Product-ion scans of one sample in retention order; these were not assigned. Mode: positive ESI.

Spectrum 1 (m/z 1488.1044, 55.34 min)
718.6361 18
730.8330 18
732.9045 11
734.7213 12
744.8516 100
745.7297 9
782.8512 94
784.8209 15
885.7552 17
901.7662 14
927.5134 24
929.6564 19
1146.1116 15
1427.1235 19

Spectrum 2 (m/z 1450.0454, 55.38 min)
361.3211 11
362.3136 9
364.2797 30
365.2603 16
366.3364 4
583.5967 8
584.5717 11
724.5500 67
725.6305 100
726.6246 57
947.0272 4
947.8999 16
948.8541 16

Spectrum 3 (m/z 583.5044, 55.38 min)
201.1885 5
203.1441 8
261.2593 5
267.2653 7
269.2406 18
271.3094 7
277.2471 7
279.2719 100
285.2014 16
287.2931 7
491.5571 16
509.5803 6
547.5971 5
565.5763 27

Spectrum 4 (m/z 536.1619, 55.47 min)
147.0655 19
149.0447 37
221.0843 13
223.0636 9
281.0508 100
299.0612 52
326.9653 13
341.0175 16
344.9760 11
359.0282 8
415.0364 46

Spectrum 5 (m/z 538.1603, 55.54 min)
147.0654 33
149.0446 62
151.0414 19
221.0841 17
281.0506 92
282.0512 46
283.0479 100
299.0609 46
300.0617 25
301.0585 50
328.9629 19
343.0145 20
346.9732 18
417.0337 87

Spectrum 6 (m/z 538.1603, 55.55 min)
281.0608 10
282.0685 5
283.0645 14
505.1747 42
521.1534 100

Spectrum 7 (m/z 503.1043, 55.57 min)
147.0655 41
149.0447 83
167.0552 7
221.0842 27
239.0948 6
281.0508 100
299.0611 51
326.9653 33
341.0174 26
344.9758 30
359.0282 13
415.0363 50

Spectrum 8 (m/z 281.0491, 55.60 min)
123.0535 6
151.1465 5
153.0988 4
156.0705 5
184.2058 8
245.3059 37
263.2619 100
264.2017 54
265.1516 15
267.0242 7

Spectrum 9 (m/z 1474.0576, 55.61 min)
364.3039 30
390.4236 10
609.4755 7
706.6075 10
714.4567 8
723.5991 5
724.5605 100
730.6801 9
732.5483 8
749.2048 14
750.5483 95
774.5402 8
782.7732 16
972.7758 6

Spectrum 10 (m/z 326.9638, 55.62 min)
97.0024 6
139.0411 4
155.0974 12
171.0057 4
185.0603 5
222.0650 5
223.0076 5
250.9456 52
265.9343 6
267.0286 100
308.1776 16
309.3346 50
310.1993 11

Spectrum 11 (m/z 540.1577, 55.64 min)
147.0653 18
149.0446 40
149.0620 17
151.0414 30
281.0508 29
282.0507 27
283.0478 100
284.0480 35
285.0450 37
301.0584 55
303.0556 22
417.0338 24
418.0334 19
419.0321 64

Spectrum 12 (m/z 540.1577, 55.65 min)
283.0276 12
284.0338 5
285.0336 6
507.1466 43
522.2062 7
523.1755 100

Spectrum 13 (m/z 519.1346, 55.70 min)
147.0654 24
149.0446 44
221.0842 11
223.0629 8
225.0413 6
281.0506 100
299.0610 53
326.9651 19
341.0171 14
344.9754 18
359.0277 8
415.0358 20

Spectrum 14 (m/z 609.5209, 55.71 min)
201.1232 5
261.1928 5
269.2050 7
277.2182 5
279.2366 100
285.2795 6
287.2409 8
305.2951 24
311.2249 8
355.1681 4
517.5995 8
535.5410 6
573.5491 5
591.6142 34

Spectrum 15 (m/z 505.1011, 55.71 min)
147.0653 47
149.0446 100
149.0620 16
151.0414 27
221.0841 18
281.0506 51
282.0516 21
283.0479 58
299.0606 28
301.0584 29
328.9630 35
343.0152 14
346.9732 30
417.0337 13

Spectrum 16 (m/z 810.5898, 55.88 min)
146.9817 100
147.9850 7
184.0731 75
468.2560 5
603.5345 6
604.5380 37
605.5403 17
625.5161 10
626.5188 62
627.5227 30
750.5120 14
751.5157 8

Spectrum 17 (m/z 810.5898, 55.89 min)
626.6430 16
627.6018 5
750.5251 100
751.3856 26

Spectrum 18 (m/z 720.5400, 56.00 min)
184.0730 100
185.0767 15
186.0774 6
577.5172 4
578.5204 5
579.5242 47

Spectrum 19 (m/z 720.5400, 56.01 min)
183.9644 17
577.5361 9
578.5790 15
579.5444 100

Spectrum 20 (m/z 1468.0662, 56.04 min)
364.3839 20
365.2014 16
390.4187 22
577.6547 46
578.5922 45
706.6392 16
708.8237 16
718.6385 57
719.5677 13
736.6327 17
749.9337 15
750.6497 53
751.6544 100
941.8915 23

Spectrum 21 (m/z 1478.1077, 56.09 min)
692.6726 33
716.8551 6
718.6097 100
732.6009 15
744.5673 12
745.5793 7
746.6865 10
760.5957 65
761.6589 6
774.6915 14
786.7527 29
800.7501 8
943.7728 7
1419.2556 9

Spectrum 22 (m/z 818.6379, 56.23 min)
183.9879 56
504.4738 5
552.4084 5
633.6412 12
677.5937 100
759.5908 18
760.6547 7
775.4473 6

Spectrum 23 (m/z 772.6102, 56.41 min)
184.0073 100
184.9803 19
631.6019 6
712.5822 4
729.5410 31

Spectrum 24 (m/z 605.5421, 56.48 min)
135.0463 9
149.0749 8
151.0364 5
247.1939 19
248.1822 16
265.2120 100
266.2077 78
267.1875 17
321.2649 18
322.2588 18
323.2835 6
530.5191 20
531.5029 9
548.5544 5

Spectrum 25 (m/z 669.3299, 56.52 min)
277.3040 9
295.3050 100
340.0375 41
652.2480 85

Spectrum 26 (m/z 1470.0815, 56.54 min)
363.3950 6
364.2720 15
585.4712 6
603.5815 94
604.6205 100
726.5724 49
727.5715 49
744.4933 55
745.5287 45
749.8321 6
966.3175 7
968.0216 13

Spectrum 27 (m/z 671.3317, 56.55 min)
277.3119 7
295.2639 67
296.2657 28
297.2914 22
339.9876 13
341.0030 10
342.0061 21
651.8792 4
652.9161 8
654.2066 100

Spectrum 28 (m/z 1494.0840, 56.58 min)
392.3652 17
603.6312 100
627.5579 20
726.7627 10
732.8582 21
733.7993 14
734.7372 36
744.6070 73
748.7366 13
750.5882 82
760.7739 33
768.7587 12
774.6730 13
994.8405 15

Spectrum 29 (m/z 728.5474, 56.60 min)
363.3790 16
364.3373 83
365.2980 100
366.2794 41
587.6335 5
710.6439 24

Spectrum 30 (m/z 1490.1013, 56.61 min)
603.6254 68
604.5964 100
605.6754 53
719.8127 6
730.7592 6
732.7302 8
743.9711 7
744.6582 38
745.6385 73
746.6926 43
770.8127 8
771.8209 16
772.7161 8
786.7437 10

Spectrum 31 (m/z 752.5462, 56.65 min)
359.2755 17
360.3066 29
361.2924 17
364.3075 44
365.2879 57
366.2944 26
388.3228 23
389.3319 16
390.3108 29
392.3633 71
393.3384 100
394.3321 58
611.6177 52
734.6304 56

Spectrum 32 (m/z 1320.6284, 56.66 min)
311.1993 29
720.5057 37
735.4017 23
791.6214 27
826.5397 24
876.9472 21
1009.4546 22
1052.8953 35
1104.8926 27
1150.1567 23
1192.0005 25
1255.1392 35
1267.0735 21
1302.9773 100

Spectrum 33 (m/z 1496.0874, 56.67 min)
603.6471 41
604.6117 41
627.6532 54
628.7250 68
727.6935 48
734.7285 41
735.6658 63
744.7561 47
745.7682 42
748.5944 60
750.7386 48
751.7286 64
768.5752 56
769.7142 100

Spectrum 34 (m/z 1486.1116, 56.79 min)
577.5615 6
627.6214 18
718.6469 76
719.5951 6
732.6155 13
768.0156 8
768.6517 100
782.6672 16
803.7380 6
901.7175 6
951.8739 7

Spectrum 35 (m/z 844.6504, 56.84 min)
183.9865 19
310.0084 14
462.3599 25
463.4080 10
484.4047 6
535.6598 5
604.2720 7
659.6122 100
661.6027 6
703.6863 22
784.7268 14
785.5732 61
786.7629 75
826.7616 18

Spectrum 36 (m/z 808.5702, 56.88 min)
146.9818 20
184.0731 100
603.5345 9
625.5161 26
626.5192 7
749.5082 13
808.5809 7

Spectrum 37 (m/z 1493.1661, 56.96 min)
718.6570 91
719.6550 78
732.6545 15
733.6815 13
774.6680 100
775.6549 98
788.6879 16
789.7115 15
901.7249 4
957.7109 9
958.7159 9
1434.2220 10

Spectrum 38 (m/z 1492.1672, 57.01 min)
718.6116 85
732.6191 13
744.6373 5
746.6764 5
774.6408 100
788.6590 15
901.7001 4
957.6572 8
1433.0455 6

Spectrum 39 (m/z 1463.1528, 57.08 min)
718.6954 8
719.9036 19
720.6666 100
721.5564 20
734.6533 12
744.6473 75
745.6101 26
746.6060 9
758.6404 13
759.6362 5
903.6748 5
927.6398 8
1405.0660 6

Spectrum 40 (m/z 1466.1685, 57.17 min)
720.8076 100
721.7545 99
722.7042 54
734.7635 12
735.7570 14
744.7085 41
745.7180 74
746.7140 71
758.7350 6
759.7233 13
760.7062 14
928.7957 9
929.7806 10
1407.2833 11

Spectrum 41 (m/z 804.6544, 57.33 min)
120.9659 10
124.9997 4
146.9816 8
178.0237 7
184.0729 100
185.0766 27
186.0774 22
341.3036 9
605.5500 20
627.5328 21
649.5156 82
663.5276 4
745.5147 7
747.4896 13

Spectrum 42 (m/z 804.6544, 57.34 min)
605.6115 100
619.6075 10
649.5682 6
745.5714 9
746.7886 7
747.5486 24

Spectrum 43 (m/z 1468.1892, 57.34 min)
124.9996 11
184.0730 100
185.0766 14

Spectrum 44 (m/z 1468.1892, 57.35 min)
720.6851 59
721.6975 94
722.6694 49
735.6720 15
736.6750 8
746.7650 58
747.7006 100
748.6716 57
760.7034 8
761.7141 16
762.6988 10
904.8239 8
930.7800 9
1409.2081 12

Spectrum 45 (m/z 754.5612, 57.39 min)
267.2222 5
364.2487 82
365.2629 100
366.2551 49
389.3045 23
390.3115 49
391.3082 39
613.5881 20
695.5098 20
711.5313 28
736.5831 38

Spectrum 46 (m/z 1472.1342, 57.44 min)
591.3981 68
592.5227 74
709.4137 44
720.6333 46
723.8081 68
747.7263 61
770.7034 77
795.1033 45
796.8066 81
797.6807 70
890.6787 70
953.8130 100
1369.9523 49
1455.1014 80

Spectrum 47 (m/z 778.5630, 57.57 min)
385.3427 24
386.3476 39
387.3304 19
389.4077 23
390.3468 59
392.3692 90
393.3497 100
394.3397 38
464.4157 14
490.5337 4
734.6355 5
759.6668 27
760.6719 34

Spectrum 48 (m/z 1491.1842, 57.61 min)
744.7086 60
745.7137 59
746.7085 100
747.6776 87
758.7097 12
759.7257 11
760.7426 10
761.7379 11
927.7543 7
928.7614 9
930.7635 5
1432.1062 9

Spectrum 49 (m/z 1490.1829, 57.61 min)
744.6302 65
745.8470 6
746.6454 100
758.6161 14
760.6479 11
927.6407 9
929.6705 5
1431.1063 5

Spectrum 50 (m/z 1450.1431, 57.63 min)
724.5658 4
746.6622 71
747.6757 100
748.6112 92

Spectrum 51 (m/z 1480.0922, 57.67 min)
702.5450 12
720.5491 45
732.6273 12
733.6117 38
734.6442 72
746.6138 100
747.6594 64
748.6698 55
760.7117 43
776.6964 13
777.5557 23
778.6877 22
917.7290 11
1421.0697 12

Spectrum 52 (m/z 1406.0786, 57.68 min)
339.2950 16
340.2759 10
364.2818 41
365.2707 23
561.5615 10
562.5823 13
563.6658 7
685.6284 6
702.6278 67
703.6215 100
704.6116 55
924.8458 9
925.8962 31
926.8500 27

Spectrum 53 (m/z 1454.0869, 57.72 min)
364.1983 28
389.2901 16
561.5198 6
611.5986 10
702.5411 33
751.7670 8
752.5704 100
924.7893 13
974.8013 15

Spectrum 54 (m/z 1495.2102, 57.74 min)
98.9838 4
124.9996 12
184.0730 100
185.0767 17
186.0775 6

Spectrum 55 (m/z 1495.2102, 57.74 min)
746.6889 44
747.7066 96
748.6965 100
749.6827 41
760.7080 7
761.7284 15
762.7047 16
763.7291 9
930.7672 8
931.7416 10
932.7294 4
1436.2802 8

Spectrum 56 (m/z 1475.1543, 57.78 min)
630.5499 100
631.5746 76
632.7180 35
703.5873 15
746.4982 15
748.0986 13
768.9197 25
771.5553 25
772.5239 32
773.6516 56
955.7871 14
993.4972 22
995.9366 18
1415.1489 23

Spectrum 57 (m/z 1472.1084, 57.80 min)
629.6484 100
702.5145 19
748.8241 11
769.7648 37
770.7061 98
910.6707 21
911.5554 14
992.0779 15
992.9473 18
1052.9187 16
1133.9854 12
1170.8467 13
1410.9377 32
1454.1736 26

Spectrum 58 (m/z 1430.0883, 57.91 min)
339.2795 16
364.2592 17
390.3018 33
561.5571 8
587.5912 13
702.5520 59
710.6161 5
728.5570 100
950.8018 43

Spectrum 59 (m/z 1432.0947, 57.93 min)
339.3080 22
340.3056 16
364.2755 22
390.3285 44
391.3228 28
563.6859 20
702.7310 42
703.6714 58
704.6545 43
728.7231 73
729.6935 100
730.6539 62
951.9902 40
952.9305 45

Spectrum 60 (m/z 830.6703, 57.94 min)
183.9815 30
631.6503 52
645.7690 100
661.6498 7
668.9022 9
689.7513 12
707.6302 5
728.6707 5
748.6310 5
771.5858 92
772.6590 23
812.8033 18
813.8356 7

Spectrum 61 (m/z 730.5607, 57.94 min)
95.0850 5
184.0730 58
266.2565 4
266.2819 5
292.3001 5
293.3041 10
339.2890 56
340.2925 100
341.2953 56
390.2762 8
391.2794 14
392.2809 7

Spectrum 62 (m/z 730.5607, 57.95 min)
339.3173 15
340.3276 24
341.3441 13
390.3510 62
391.3439 100
392.3252 63
712.5936 35

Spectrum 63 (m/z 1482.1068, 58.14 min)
720.6147 100
730.6353 20
734.7137 46
735.6441 48
746.7098 16
747.6794 46
748.6903 39
752.6620 15
753.6001 34
754.5999 16
761.6790 19
762.7070 92
776.6756 21
1423.1598 25

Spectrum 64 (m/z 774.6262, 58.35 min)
164.0083 11
184.0732 100
185.0768 18
186.0775 6
463.2222 4
633.5211 11
731.4988 28

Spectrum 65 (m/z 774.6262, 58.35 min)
184.0367 50
184.9994 9
414.3425 9
481.3008 4
633.6067 18
651.6075 8
731.5630 100

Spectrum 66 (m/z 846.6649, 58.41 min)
124.9997 7
146.9817 6
184.0730 100

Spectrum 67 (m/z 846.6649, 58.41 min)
184.0416 14
661.6807 18
786.7265 7
787.6501 65
788.7298 100

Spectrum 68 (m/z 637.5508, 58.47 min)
289.1947 4
305.2341 7
307.2533 100
311.2333 7
563.5983 4
581.2488 20
619.5861 25

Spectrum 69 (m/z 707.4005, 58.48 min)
184.0109 28
321.9951 36
333.3375 26
351.3803 100
439.2943 14
583.6752 4
587.6285 17
609.6194 30
688.8602 6
690.2546 51

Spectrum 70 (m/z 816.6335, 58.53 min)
184.0037 100
185.0130 28
185.9991 11
757.5991 12
773.5588 8

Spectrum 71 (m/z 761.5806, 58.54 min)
184.0206 100
185.0101 11
294.2924 27
295.2909 9

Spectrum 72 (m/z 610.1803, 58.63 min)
147.0656 6
149.0447 12
221.0842 33
239.0949 7
266.9988 14
281.0510 22
285.0095 17
299.0612 11
355.0694 100
400.9840 16
415.0364 11

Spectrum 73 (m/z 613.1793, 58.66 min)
149.0447 91
221.0842 100
222.0845 67
266.9986 62
267.9987 59
268.9958 69
283.0480 59
285.0092 80
286.0096 69
287.0065 82
356.0702 63
357.0672 85
358.0681 65
402.9816 60

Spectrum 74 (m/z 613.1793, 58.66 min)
221.0969 4
283.0948 4
355.1689 45
356.1653 65
357.1149 100
358.0789 63
373.1376 5
579.2038 4
580.1571 8
596.1092 4

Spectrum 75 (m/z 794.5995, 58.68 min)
183.9750 15
653.5955 11
734.7271 5
735.5850 100

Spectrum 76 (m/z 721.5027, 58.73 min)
183.9689 100
184.9424 18
580.5608 13
581.6544 9
663.4073 13

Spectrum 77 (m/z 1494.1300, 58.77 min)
605.6154 60
606.6011 100
607.5599 43
746.5878 44
747.5864 65
748.5833 36

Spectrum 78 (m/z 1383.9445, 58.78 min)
577.0854 45
627.7450 19
722.6127 20
751.4159 28
788.8062 100
810.8386 25
814.6799 48
836.8003 29
1041.2035 35
1048.7776 37
1237.4487 27
1297.4684 48
1303.0763 28
1325.1104 23

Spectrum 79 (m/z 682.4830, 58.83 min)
283.3093 11
297.2658 17
396.3835 12
398.1535 7
413.8217 7
455.3999 7
505.0118 7
562.6511 12
584.7770 18
625.7747 7
626.4526 7
664.8047 42
665.5034 100
673.5473 8

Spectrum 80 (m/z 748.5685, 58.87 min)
184.0285 18
605.6548 9
606.6807 12
607.6432 100

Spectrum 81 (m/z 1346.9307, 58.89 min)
739.4941 12
761.8758 18
810.8289 73
836.6399 35
898.5801 30
956.8623 48
982.5313 100
1200.8331 13
1330.2031 75

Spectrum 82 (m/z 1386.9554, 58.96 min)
368.3480 12
709.4473 7
725.5205 100
770.7742 8
790.8059 18
811.7223 17
813.7484 7
922.5323 9
1072.9436 8
1089.8479 6
1102.7827 7
1180.9341 6
1368.9034 15
1370.5914 6

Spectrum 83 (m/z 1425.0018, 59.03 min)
712.0927 40
762.5919 49
782.8123 33
808.5768 32
810.4301 78
830.5830 38
836.7084 53
875.7474 31
945.8752 50
1164.1859 45
1365.0232 82
1390.6246 43
1406.3949 54
1407.0801 100

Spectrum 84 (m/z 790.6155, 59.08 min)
184.0509 100
185.0295 20
186.0216 4
406.3934 5

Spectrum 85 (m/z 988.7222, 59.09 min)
412.2570 8
646.6976 22
747.7183 9
784.7320 13
808.6892 13
810.6279 8
824.6440 11
836.8194 9
909.1870 8
928.6662 15
935.4509 9
945.0624 9
970.8658 100
972.0836 9

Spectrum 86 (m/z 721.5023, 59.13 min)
184.0278 100
185.0592 9
483.3873 7
580.7174 13
597.7365 4
703.7127 6

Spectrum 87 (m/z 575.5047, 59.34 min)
135.0056 25
219.1079 21
237.1800 68
245.1688 21
263.1791 31
265.2002 88
293.1929 63
307.2614 27
313.2388 56
319.2358 51
339.3080 46
501.4883 31
556.6336 33
557.5936 100

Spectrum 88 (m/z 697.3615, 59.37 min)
305.2799 20
323.2708 100
339.9806 29
680.1929 62

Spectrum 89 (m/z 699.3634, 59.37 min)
280.2547 8
294.3538 5
305.3327 16
307.3680 10
323.2918 100
324.3130 42
325.3813 46
340.0763 17
341.0038 10
342.0133 21
680.1351 7
681.6385 32
682.3560 72

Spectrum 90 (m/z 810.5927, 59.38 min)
146.9818 100
184.0732 91
467.2535 5
605.5506 46
606.5533 13
627.5317 76
628.5352 21
751.5236 24
752.5275 7
810.5991 9

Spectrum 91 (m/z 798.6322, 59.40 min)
183.9785 100
184.9444 5
655.6171 4
656.6475 13
657.6326 70
738.6055 5
739.5613 14
755.5417 4

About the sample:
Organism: Homo sapiens
Acquired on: LTQ Orbitrap Velos
Run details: material: Calu-3 2B4 cells; method: lipidomics, positive mode; time: 18 hours; treatment: MERS-CoV delta16 mutant infection
Study: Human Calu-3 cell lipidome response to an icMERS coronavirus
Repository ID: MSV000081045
